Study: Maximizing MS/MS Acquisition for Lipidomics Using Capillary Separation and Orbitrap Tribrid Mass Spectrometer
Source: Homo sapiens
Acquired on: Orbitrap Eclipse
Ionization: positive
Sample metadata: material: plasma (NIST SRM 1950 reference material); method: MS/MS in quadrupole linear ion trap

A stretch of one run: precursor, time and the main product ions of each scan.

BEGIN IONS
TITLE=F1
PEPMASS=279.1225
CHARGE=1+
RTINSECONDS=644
56.969 14
60.933 1
66.938 1
69.047 2
81.042 3
83.030 2
85.037 1
86.935 8
95.067 2
107.065 1
109.105 1
110.948 2
121.091 2
123.026 1
133.041 2
148.922 100
163.042 1
166.919 1
201.047 2
219.014 6
221.113 1
261.025 2
END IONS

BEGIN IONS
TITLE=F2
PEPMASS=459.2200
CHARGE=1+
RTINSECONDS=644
73.040 15
91.008 18
119.094 8
123.034 10
133.106 4
137.068 5
148.998 54
166.984 54
179.097 6
221.116 46
225.062 100
227.055 15
239.025 76
255.051 5
268.961 5
280.970 20
284.983 5
295.150 16
298.967 75
343.130 5
369.109 13
371.112 5
END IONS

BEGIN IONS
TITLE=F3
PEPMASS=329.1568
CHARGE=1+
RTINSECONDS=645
84.997 4
98.927 100
123.131 10
129.010 4
150.989 3
174.988 13
177.028 6
180.992 3
182.960 5
187.084 3
193.136 3
195.073 4
197.162 5
203.072 3
221.168 3
222.147 4
239.152 4
240.040 6
255.315 9
268.953 3
301.245 3
311.327 4
END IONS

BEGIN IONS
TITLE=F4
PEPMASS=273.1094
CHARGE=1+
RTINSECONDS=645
57.004 28
68.975 22
81.015 31
119.043 18
133.169 24
135.137 21
149.016 16
162.952 15
173.104 17
175.012 22
185.098 22
187.029 19
195.066 15
196.047 42
197.029 34
198.998 35
215.074 34
217.156 14
227.058 17
231.024 24
237.022 15
255.082 100
END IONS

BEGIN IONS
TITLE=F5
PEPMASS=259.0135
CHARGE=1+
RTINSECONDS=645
56.946 53
80.975 51
99.031 47
100.983 59
105.047 39
107.045 33
111.035 61
129.016 60
133.101 42
147.151 41
149.100 38
158.807 57
161.038 33
170.925 36
173.086 35
175.109 67
199.028 49
213.135 66
214.926 53
217.049 81
230.988 49
241.146 100
END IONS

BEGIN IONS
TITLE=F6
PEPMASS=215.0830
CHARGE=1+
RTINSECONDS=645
42.911 9
55.009 20
57.010 51
68.970 9
70.955 9
72.934 7
81.072 10
91.001 6
95.058 27
100.088 51
101.069 7
105.067 6
109.071 8
121.028 100
123.020 6
128.125 30
145.046 10
159.015 33
173.074 8
180.133 8
187.141 11
197.177 10
END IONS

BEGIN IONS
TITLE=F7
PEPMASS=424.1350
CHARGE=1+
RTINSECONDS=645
56.968 6
81.088 6
84.079 5
95.024 4
98.977 100
123.057 17
143.045 10
144.924 7
157.142 5
202.109 20
215.819 5
216.193 8
282.929 4
300.697 4
301.118 4
324.179 4
335.298 4
346.198 8
352.072 4
364.234 6
382.088 4
406.207 6
END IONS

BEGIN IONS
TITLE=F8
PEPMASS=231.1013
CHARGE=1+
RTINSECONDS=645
56.994 10
66.949 3
69.012 5
95.052 5
107.064 3
109.085 3
121.115 11
132.997 4
147.186 4
148.964 6
152.973 4
153.978 3
156.995 3
158.008 5
161.059 4
170.028 7
170.955 5
175.122 7
184.986 100
189.115 4
203.003 7
213.059 10
END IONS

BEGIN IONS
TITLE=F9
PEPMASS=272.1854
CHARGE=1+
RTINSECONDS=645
56.974 23
58.034 28
69.032 11
70.971 9
84.047 9
86.017 14
104.022 14
109.091 13
111.135 8
115.041 15
121.016 11
123.097 16
135.078 10
136.976 8
144.899 8
160.036 11
195.095 100
200.884 9
202.119 8
237.075 14
254.224 98
255.128 19
END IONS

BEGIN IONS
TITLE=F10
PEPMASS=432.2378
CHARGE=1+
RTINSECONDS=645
68.966 5
81.092 3
98.955 3
107.128 3
117.138 4
119.130 100
120.100 20
123.144 4
133.052 12
133.965 11
135.031 36
136.027 12
157.931 3
217.051 4
217.998 3
227.064 4
264.906 3
361.976 3
365.859 2
379.113 3
386.006 3
414.234 17
END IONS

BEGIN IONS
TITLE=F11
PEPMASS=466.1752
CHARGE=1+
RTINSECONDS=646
81.079 5
84.050 6
123.160 14
166.019 5
177.110 4
180.930 4
182.027 5
184.056 9
337.050 16
337.764 4
338.108 8
347.058 4
361.076 4
393.177 20
394.118 100
406.861 4
407.222 6
411.152 15
414.215 7
431.313 5
449.121 7
449.992 13
END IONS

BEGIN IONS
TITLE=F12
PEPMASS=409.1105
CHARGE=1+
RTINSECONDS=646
56.939 12
71.029 12
80.955 20
101.956 11
122.958 22
123.897 13
133.043 11
161.007 13
184.145 15
204.997 15
209.193 12
215.951 10
229.000 100
246.892 11
265.046 16
270.916 65
271.261 61
321.070 13
331.120 13
335.311 17
349.003 22
391.022 18
END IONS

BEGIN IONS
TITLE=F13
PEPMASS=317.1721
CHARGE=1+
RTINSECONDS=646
69.092 20
81.048 21
84.999 82
86.005 19
94.957 20
102.114 66
103.035 29
109.071 20
111.070 17
123.125 36
124.020 18
143.081 21
144.966 29
176.021 35
177.132 36
216.085 75
217.128 100
253.160 35
257.112 31
261.111 18
271.161 32
299.139 47
END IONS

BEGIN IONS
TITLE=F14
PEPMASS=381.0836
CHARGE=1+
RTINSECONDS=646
57.042 8
83.071 11
101.985 8
115.134 12
120.944 9
123.015 29
125.044 10
159.080 9
164.946 66
189.092 16
192.872 9
202.121 9
203.091 8
216.992 100
233.070 19
235.179 13
248.968 14
265.160 14
321.142 20
327.222 8
340.780 8
363.066 62
END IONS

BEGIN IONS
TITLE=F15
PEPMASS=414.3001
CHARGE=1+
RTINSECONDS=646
81.085 26
100.114 25
102.073 100
111.046 34
123.065 92
133.038 61
135.130 30
143.094 41
157.888 41
175.186 35
193.130 34
200.040 31
201.086 24
202.115 68
203.184 25
215.116 60
279.126 29
285.234 53
317.885 42
321.194 32
339.276 56
396.243 26
END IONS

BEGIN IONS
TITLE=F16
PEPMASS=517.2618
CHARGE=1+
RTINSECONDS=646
72.975 19
84.003 18
91.017 20
102.061 45
123.080 66
136.985 33
196.941 20
202.090 45
211.086 20
221.039 50
225.145 79
226.874 25
238.983 100
255.066 34
285.168 23
294.989 24
313.113 21
318.238 22
355.314 21
376.020 23
471.319 17
485.397 19
END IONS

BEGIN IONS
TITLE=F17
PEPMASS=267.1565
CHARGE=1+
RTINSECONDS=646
55.001 28
56.960 100
67.092 32
81.113 46
83.096 41
84.983 53
93.019 30
95.130 37
97.091 37
99.014 46
109.111 42
123.099 60
132.992 32
135.089 35
147.104 29
149.006 43
193.102 38
207.060 41
211.067 27
221.148 41
225.241 28
249.167 93
END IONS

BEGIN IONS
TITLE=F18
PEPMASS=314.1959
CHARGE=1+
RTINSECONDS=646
56.957 5
60.038 3
68.985 2
79.022 4
81.044 37
83.055 6
85.007 30
91.051 100
92.057 52
97.104 3
99.051 7
100.058 3
123.023 5
125.087 2
144.092 2
148.981 36
150.017 30
153.024 5
225.100 82
226.032 4
255.144 3
296.130 2
END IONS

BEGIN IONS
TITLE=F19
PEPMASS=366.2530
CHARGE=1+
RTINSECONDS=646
56.987 65
58.905 31
80.939 61
84.074 56
85.088 49
99.118 23
101.114 64
102.086 67
109.097 22
123.095 100
143.035 52
145.005 37
157.034 49
184.119 66
193.034 22
202.083 90
234.134 31
284.711 39
285.170 30
302.078 28
324.180 30
348.232 30
END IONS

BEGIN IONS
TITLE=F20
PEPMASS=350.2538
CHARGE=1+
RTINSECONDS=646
56.971 22
70.982 12
81.060 27
85.009 12
99.085 21
102.068 20
105.096 13
115.060 24
121.997 15
133.095 45
135.056 18
143.055 45
144.902 18
147.079 25
159.005 23
170.997 100
184.071 23
185.162 13
201.988 54
209.089 17
243.063 18
250.216 20
END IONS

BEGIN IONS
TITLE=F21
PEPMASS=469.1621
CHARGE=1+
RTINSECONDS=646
81.051 1
102.137 3
123.001 3
133.076 6
143.062 1
168.139 2
184.071 1
284.709 1
300.952 1
319.176 10
337.133 1
347.157 1
381.009 1
409.172 1
422.046 3
422.958 5
423.345 10
439.180 2
441.432 2
451.176 15
452.186 27
469.165 100
END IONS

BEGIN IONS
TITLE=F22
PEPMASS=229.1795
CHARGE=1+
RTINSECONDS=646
54.945 25
57.035 12
67.007 13
68.951 35
71.074 9
81.025 16
82.068 11
83.119 23
88.023 16
95.117 36
96.093 19
97.044 12
100.047 100
105.071 9
108.045 43
109.036 24
110.140 14
114.103 14
115.073 19
151.034 11
159.142 8
173.032 10
END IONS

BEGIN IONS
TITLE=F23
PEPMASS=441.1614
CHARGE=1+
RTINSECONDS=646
58.911 29
81.055 19
98.975 46
100.026 24
102.052 100
117.080 19
123.129 89
143.120 23
159.006 19
184.081 33
199.005 16
202.079 57
216.147 57
217.169 25
228.243 23
234.046 15
284.221 15
284.791 44
285.304 38
335.209 26
391.659 21
392.152 27
END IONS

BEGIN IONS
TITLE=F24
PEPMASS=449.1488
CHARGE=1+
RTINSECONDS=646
56.900 3
83.023 3
119.089 5
133.056 3
133.928 2
135.097 3
136.088 2
151.039 2
308.020 1
337.074 66
393.093 100
393.791 2
414.094 3
END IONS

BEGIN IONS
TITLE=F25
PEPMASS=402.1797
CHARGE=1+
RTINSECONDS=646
90.989 9
99.067 100
100.005 27
123.022 14
129.095 9
149.076 17
166.935 12
168.165 12
170.976 18
221.058 25
222.077 31
225.033 55
225.946 60
227.103 9
228.007 13
239.019 39
240.035 41
295.216 8
296.075 49
299.096 11
300.067 23
314.013 12
END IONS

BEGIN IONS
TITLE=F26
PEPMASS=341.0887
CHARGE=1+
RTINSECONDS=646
57.967 3
73.089 38
80.960 4
83.071 3
91.073 41
95.045 4
97.060 2
99.061 89
123.150 3
133.016 24
161.109 3
164.963 9
176.969 100
193.108 3
197.118 3
209.033 4
253.110 3
269.234 3
295.115 3
323.155 8
324.961 9
325.282 6
END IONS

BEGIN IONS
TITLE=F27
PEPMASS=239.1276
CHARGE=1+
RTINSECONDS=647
57.001 26
58.938 21
73.012 33
81.015 20
83.069 20
89.070 23
91.031 65
95.026 24
97.064 16
104.949 46
109.143 34
119.126 14
123.081 21
133.057 18
137.044 17
147.096 15
161.047 16
162.991 15
179.034 24
182.997 15
193.116 17
221.071 100
END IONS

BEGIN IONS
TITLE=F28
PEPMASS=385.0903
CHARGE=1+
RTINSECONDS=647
73.013 16
91.027 14
99.083 25
102.079 30
123.155 17
148.963 23
160.028 6
167.008 17
184.081 10
193.163 6
202.124 20
203.146 6
221.125 48
225.034 100
227.084 19
239.039 41
284.791 10
295.098 18
299.091 24
313.121 6
334.650 6
335.104 8
END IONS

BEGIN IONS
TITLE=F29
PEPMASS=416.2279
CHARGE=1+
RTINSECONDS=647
72.994 6
85.010 8
88.089 6
90.962 8
98.971 6
111.101 8
119.130 100
120.086 60
123.048 45
129.020 7
158.908 9
193.121 5
202.147 31
216.055 69
242.033 6
284.184 9
331.149 4
345.088 6
346.020 17
380.922 6
398.175 6
416.223 77
END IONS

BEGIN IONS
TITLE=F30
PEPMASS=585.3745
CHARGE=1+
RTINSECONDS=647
83.977 19
159.040 11
165.968 14
176.072 10
184.120 64
202.084 57
216.188 100
252.910 8
284.162 50
284.719 8
298.946 8
302.260 13
328.167 10
371.216 50
377.772 9
385.298 22
397.074 9
397.453 8
467.331 13
485.152 16
529.067 8
579.358 10
END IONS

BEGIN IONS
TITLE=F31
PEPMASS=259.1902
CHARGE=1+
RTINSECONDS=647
56.993 35
57.995 40
68.938 52
81.008 75
83.043 34
97.003 41
99.087 48
111.069 42
119.023 34
129.116 65
132.963 51
144.959 35
149.162 36
156.964 35
159.002 56
171.150 44
174.832 36
199.140 55
213.043 52
214.992 100
217.007 67
241.218 60
END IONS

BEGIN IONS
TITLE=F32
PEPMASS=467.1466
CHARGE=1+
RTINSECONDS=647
123.097 21
166.024 5
180.861 7
202.244 7
237.126 5
251.257 5
329.138 8
336.825 5
337.126 9
338.076 8
347.345 5
355.011 5
369.186 5
385.062 6
392.944 21
393.269 24
394.092 100
407.247 16
411.102 28
414.411 9
449.158 7
450.205 20
END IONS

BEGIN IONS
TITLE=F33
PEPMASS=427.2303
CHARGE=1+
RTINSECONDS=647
56.974 11
68.999 2
71.045 15
81.074 5
111.132 2
121.102 12
123.135 4
131.003 2
133.066 4
139.120 28
143.149 2
149.083 3
157.094 2
167.114 2
184.193 1
185.045 30
202.096 3
203.121 100
203.770 3
216.099 2
229.027 1
427.234 7
END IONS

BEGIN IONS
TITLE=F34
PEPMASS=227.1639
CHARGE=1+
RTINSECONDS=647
54.971 100
56.922 4
68.952 7
71.047 2
72.967 21
81.073 3
83.046 46
84.941 4
95.075 5
97.055 2
107.114 3
109.064 7
111.017 2
121.057 4
123.111 2
125.058 2
135.052 2
149.142 2
150.987 2
181.105 3
199.039 2
209.120 3
END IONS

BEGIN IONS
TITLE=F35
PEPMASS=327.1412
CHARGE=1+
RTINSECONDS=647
56.958 7
81.008 3
85.099 3
95.055 5
99.006 100
121.044 8
123.020 10
136.979 5
139.048 3
145.007 3
152.081 5
152.968 14
174.905 16
197.103 4
227.065 3
229.097 4
233.007 19
239.040 3
250.931 12
253.005 3
271.011 4
308.961 5
END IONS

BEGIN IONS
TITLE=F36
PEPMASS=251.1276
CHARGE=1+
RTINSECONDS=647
57.054 16
58.957 100
80.976 7
94.992 17
98.953 31
107.054 4
119.988 8
121.007 6
123.125 8
133.089 6
137.098 5
149.049 38
153.121 10
163.108 7
177.005 5
191.124 5
193.011 6
195.160 5
205.107 5
209.125 6
215.149 4
233.015 17
END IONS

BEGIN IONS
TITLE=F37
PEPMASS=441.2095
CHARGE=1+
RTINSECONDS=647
84.066 3
99.044 100
102.101 5
119.076 5
123.096 14
124.062 3
133.054 7
136.953 3
140.158 6
143.051 2
181.013 3
184.150 6
202.238 6
284.314 3
285.017 3
311.312 3
315.128 4
345.245 7
347.052 3
352.069 34
367.330 3
423.035 6
END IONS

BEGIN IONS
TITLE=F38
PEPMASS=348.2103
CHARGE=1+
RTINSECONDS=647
55.018 3
81.034 4
84.012 6
99.040 27
101.987 3
113.002 16
116.984 5
120.862 4
123.003 5
135.003 3
142.989 3
144.986 4
166.076 3
168.959 3
173.067 4
184.137 100
202.085 4
203.068 4
207.241 3
259.065 5
288.163 4
331.116 6
END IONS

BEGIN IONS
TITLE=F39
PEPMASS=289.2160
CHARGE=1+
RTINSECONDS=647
54.945 19
57.053 24
84.997 33
91.027 23
97.131 25
99.101 100
109.109 68
121.030 51
123.091 24
135.125 21
147.922 73
148.926 26
159.012 35
166.037 63
171.013 17
187.005 16
215.178 27
216.088 19
228.881 21
229.202 22
231.143 20
271.096 45
END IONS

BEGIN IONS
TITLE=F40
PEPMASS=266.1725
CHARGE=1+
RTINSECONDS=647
54.925 35
56.963 100
68.994 36
70.990 31
81.030 45
83.113 47
85.009 70
95.093 67
97.026 51
98.959 39
105.050 37
107.134 49
109.015 53
123.009 62
125.039 44
132.978 79
147.051 34
149.064 66
163.041 36
164.980 36
225.240 63
249.073 99
END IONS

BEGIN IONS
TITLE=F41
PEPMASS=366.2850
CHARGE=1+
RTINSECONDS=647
56.955 100
58.907 23
81.031 22
85.018 58
88.109 39
115.011 38
123.088 53
143.020 61
157.124 30
165.073 26
173.018 21
184.201 41
187.073 34
193.111 23
193.773 26
202.016 66
224.888 19
318.217 17
332.774 18
334.065 21
348.235 17
349.086 22
END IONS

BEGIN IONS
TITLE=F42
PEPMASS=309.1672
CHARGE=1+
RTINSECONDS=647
56.895 16
58.939 100
68.947 4
81.010 6
83.040 4
95.050 5
97.127 5
117.022 6
121.121 4
123.042 39
125.065 4
126.979 5
145.085 8
150.980 4
163.016 4
165.045 5
174.999 5
207.081 4
221.120 4
249.276 5
251.034 4
291.087 9
END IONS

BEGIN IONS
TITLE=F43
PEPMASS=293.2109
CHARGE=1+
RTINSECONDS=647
57.026 18
58.955 18
68.918 6
80.975 21
95.015 12
100.999 100
102.073 24
109.120 9
121.032 11
123.039 43
143.053 9
145.051 9
148.980 17
177.009 7
193.154 8
197.099 7
201.995 25
205.065 8
229.011 7
232.995 11
237.079 9
275.186 28
END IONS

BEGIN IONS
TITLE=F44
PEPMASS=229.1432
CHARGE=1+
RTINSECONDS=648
55.994 2
67.032 4
69.002 15
70.980 2
73.020 2
81.048 4
83.095 6
83.961 2
95.010 8
96.069 4
97.061 2
100.066 100
108.035 9
109.084 5
110.133 4
114.067 12
115.082 7
123.056 3
142.176 2
151.051 3
173.020 3
211.112 3
END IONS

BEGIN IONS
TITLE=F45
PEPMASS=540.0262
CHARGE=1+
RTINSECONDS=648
84.009 31
123.096 50
202.231 44
210.202 46
216.094 74
224.892 27
298.969 31
300.942 100
301.292 43
301.995 30
302.901 41
322.024 44
324.659 27
326.243 56
339.238 26
397.868 26
418.918 51
444.414 27
476.375 33
480.100 33
494.125 45
507.122 49
END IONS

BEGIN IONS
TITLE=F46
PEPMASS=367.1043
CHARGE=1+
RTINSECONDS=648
56.914 2
58.923 9
84.106 3
84.899 9
98.899 2
123.051 4
145.058 3
184.110 3
196.788 2
197.122 2
202.198 3
203.099 100
204.969 2
226.055 40
244.002 69
250.940 2
261.114 2
261.848 3
307.250 4
321.168 2
325.992 4
348.961 5
END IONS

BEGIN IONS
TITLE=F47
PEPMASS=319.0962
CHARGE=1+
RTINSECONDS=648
56.965 5
95.081 5
98.930 31
109.026 9
112.999 8
121.064 100
123.052 7
144.856 5
147.141 6
148.942 5
159.040 7
164.917 8
217.205 4
225.072 77
227.167 4
231.158 5
245.032 6
277.015 7
283.098 6
287.244 5
291.091 6
301.288 12
END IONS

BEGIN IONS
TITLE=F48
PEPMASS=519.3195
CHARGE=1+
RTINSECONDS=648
72.952 11
99.956 11
102.124 100
123.145 29
136.051 21
149.041 17
181.090 11
184.221 22
281.146 11
299.069 62
301.940 11
334.956 25
344.882 11
345.320 13
370.222 11
376.236 23
415.065 28
419.281 48
456.317 13
459.172 14
483.484 59
501.199 14
END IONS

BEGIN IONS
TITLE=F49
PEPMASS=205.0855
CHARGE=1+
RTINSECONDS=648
54.904 1
88.071 2
106.982 2
121.101 1
133.930 1
149.982 3
160.020 2
162.894 2
163.980 39
164.968 100
165.910 2
177.962 3
188.162 2
END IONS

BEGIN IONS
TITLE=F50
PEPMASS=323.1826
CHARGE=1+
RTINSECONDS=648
57.008 36
69.075 31
85.026 28
94.962 27
98.958 73
102.000 23
109.115 29
113.007 31
118.970 32
121.041 33
132.954 23
149.093 41
163.158 24
185.222 23
195.035 23
207.164 29
235.032 28
249.003 33
263.057 36
277.188 34
295.172 32
305.234 100
END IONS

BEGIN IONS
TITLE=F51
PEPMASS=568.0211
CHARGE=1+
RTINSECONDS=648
81.041 11
84.023 9
145.192 8
166.085 9
201.983 57
203.056 9
284.199 8
286.256 7
325.890 24
326.662 8
384.708 17
396.759 7
398.357 9
406.951 18
425.859 8
426.389 29
426.814 27
485.168 8
508.022 7
526.405 13
526.931 100
527.515 9
END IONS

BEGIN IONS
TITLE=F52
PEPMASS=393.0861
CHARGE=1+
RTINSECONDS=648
81.062 3
83.031 26
98.970 2
133.074 2
141.064 2
148.942 5
150.061 6
150.952 3
162.830 3
164.916 4
174.928 3
184.996 3
193.195 2
225.068 2
226.944 2
239.009 2
281.113 3
291.136 2
332.982 2
336.958 100
337.676 2
375.231 6
END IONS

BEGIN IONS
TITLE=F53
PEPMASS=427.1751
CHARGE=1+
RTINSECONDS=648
56.953 9
69.044 2
81.036 4
95.060 2
97.068 3
121.161 11
123.042 2
131.041 1
133.082 3
139.106 29
149.066 3
157.094 2
167.069 2
185.154 26
203.110 100
203.788 2
216.174 1
409.134 2
END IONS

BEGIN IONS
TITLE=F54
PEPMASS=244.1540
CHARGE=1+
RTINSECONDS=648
54.974 80
56.994 7
67.019 6
72.963 20
81.034 11
83.021 100
85.021 15
97.001 10
107.058 9
111.143 6
112.004 9
121.053 8
130.001 6
159.990 30
163.079 14
180.193 26
181.074 9
198.097 7
208.116 8
215.968 14
226.098 48
244.156 43
END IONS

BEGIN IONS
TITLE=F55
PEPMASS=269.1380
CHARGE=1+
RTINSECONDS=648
54.910 20
56.989 66
68.960 20
80.933 17
83.055 21
84.991 15
95.058 19
99.017 16
109.025 21
121.059 17
123.075 16
130.154 14
142.068 39
144.958 14
158.988 100
169.033 33
197.114 41
211.080 16
213.067 14
215.144 25
229.024 29
253.293 21
END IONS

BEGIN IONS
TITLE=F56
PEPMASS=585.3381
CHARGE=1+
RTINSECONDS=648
83.981 11
95.038 10
102.030 64
123.085 77
125.061 12
184.123 61
202.091 56
202.969 13
216.123 100
245.015 12
284.121 49
292.679 11
302.177 11
371.156 69
371.675 11
385.268 19
413.753 12
455.340 12
485.019 13
485.429 35
532.080 15
567.460 11
END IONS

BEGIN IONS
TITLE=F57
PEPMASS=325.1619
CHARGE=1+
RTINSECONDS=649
56.935 72
68.957 48
70.971 57
81.076 47
83.118 46
85.104 77
99.115 50
121.040 75
123.050 96
133.113 40
135.056 55
136.963 40
144.979 56
149.066 45
150.962 42
160.988 43
237.108 37
241.113 47
251.085 66
265.132 62
289.074 40
307.232 100
END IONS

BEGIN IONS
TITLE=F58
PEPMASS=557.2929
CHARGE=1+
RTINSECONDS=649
84.063 48
120.908 34
123.010 64
137.122 76
159.004 42
184.074 57
195.100 100
202.054 50
216.090 77
250.999 56
295.223 72
309.038 51
324.121 49
325.134 41
329.322 48
343.347 70
351.063 34
357.099 51
365.202 58
369.047 45
374.214 36
539.123 79
END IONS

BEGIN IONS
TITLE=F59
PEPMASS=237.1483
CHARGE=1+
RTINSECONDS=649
56.971 91
58.939 73
69.047 49
80.959 60
91.072 58
93.078 48
95.010 78
105.047 57
107.142 84
109.044 79
119.020 55
121.044 89
135.131 100
149.037 95
161.153 45
163.116 70
173.144 48
177.122 72
179.063 71
180.867 46
191.111 83
219.151 71
END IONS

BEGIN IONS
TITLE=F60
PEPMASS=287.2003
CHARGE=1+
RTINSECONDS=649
54.991 9
68.968 19
81.039 10
99.070 26
111.061 17
112.035 8
113.125 14
121.106 10
125.000 7
134.918 14
136.041 9
142.972 7
159.126 7
171.060 7
173.087 7
200.986 52
201.966 100
213.096 8
226.078 8
229.072 10
241.055 8
269.043 15
END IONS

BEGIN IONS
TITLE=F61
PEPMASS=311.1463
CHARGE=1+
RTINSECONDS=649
56.939 8
69.014 5
71.084 4
72.935 25
83.040 4
85.089 4
91.073 22
95.021 4
97.051 4
109.010 3
123.062 7
147.020 7
209.095 6
221.148 94
225.052 49
226.963 6
237.071 6
239.095 100
251.119 5
265.105 6
275.276 4
293.135 7
END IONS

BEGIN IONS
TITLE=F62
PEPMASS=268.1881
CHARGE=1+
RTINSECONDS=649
57.013 27
58.959 14
71.057 17
80.963 15
84.952 13
96.065 16
99.132 10
109.108 21
121.066 10
124.051 15
133.101 22
136.121 11
144.844 11
177.096 17
179.946 10
194.094 19
194.906 9
211.019 17
222.099 12
225.937 11
240.006 21
250.204 100
END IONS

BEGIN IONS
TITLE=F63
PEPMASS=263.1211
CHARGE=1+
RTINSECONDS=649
56.998 4
67.015 4
81.033 5
95.045 7
109.137 7
121.091 3
123.129 7
133.084 8
135.100 5
137.035 4
147.015 4
149.161 5
151.112 3
161.015 3
162.914 18
163.897 23
165.030 21
203.203 4
205.193 4
207.059 4
221.122 100
244.987 11
END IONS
